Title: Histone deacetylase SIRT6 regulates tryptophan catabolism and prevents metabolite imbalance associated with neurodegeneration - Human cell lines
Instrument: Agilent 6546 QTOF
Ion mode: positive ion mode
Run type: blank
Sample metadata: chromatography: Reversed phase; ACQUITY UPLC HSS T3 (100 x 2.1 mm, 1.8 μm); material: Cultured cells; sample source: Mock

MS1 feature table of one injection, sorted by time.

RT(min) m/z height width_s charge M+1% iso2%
5.61 325.234 1.7e4 8 1 20 -
5.61 158.011 1.3e4 335 - - -
5.71 151.035 2.5e4 367 - - -
5.71 102.091 2.0e4 9 - - -
5.73 125.986 6.1e4 338 - - -
5.77 129.054 6.5e4 8 1 9 -
5.77 169.047 4.0e4 8 1 10 -
5.77 147.065 3.4e4 8 1 10 -
5.77 270.154 2.9e4 6 1 12 -
5.77 111.044 2.3e4 8 - - -
5.77 253.128 1.7e4 6 - - -
5.77 130.159 1.6e4 9 - - -
5.77 101.059 1.3e4 8 - - -
5.79 82.026 2.1e4 221 - - -
5.79 125.096 1.0e4 9 - - -
5.81 97.028 9.4e3 388 - - -
5.83 321.151 1.1e4 23 1 20 -
5.92 285.105 3.7e4 8 1 14 -
5.92 231.120 1.9e4 11 - - -
5.92 209.138 9.2e3 10 - - -
5.94 227.982 1.0e4 346 - - -
5.96 229.117 3.3e4 6 1 10 -
5.96 537.886 1.4e4 257 - - -
5.98 74.032 2.3e4 387 - - -
5.98 133.076 9.2e3 13 - - -
6.04 206.153 2.1e4 6 - - -
6.04 333.192 1.1e4 6 - - -
6.09 359.142 7.2e4 5 1 17 -
6.09 243.083 2.8e4 6 - - -
6.09 203.091 2.5e4 6 - - -
6.09 241.115 2.3e4 9 1 13 -
6.09 221.102 1.1e4 6 - - -
6.11 325.234 2.5e4 6 1 19 -
6.15 594.918 1.3e4 263 1 23 -
6.15 189.123 1.1e4 8 - - -
6.17 102.091 7.1e4 6 1 7 -
6.23 118.094 3.4e4 10 - - -
6.25 622.913 1.2e4 276 1 22 -
6.27 82.022 3.2e4 373 - - -
6.27 212.175 1.6e4 6 - - -
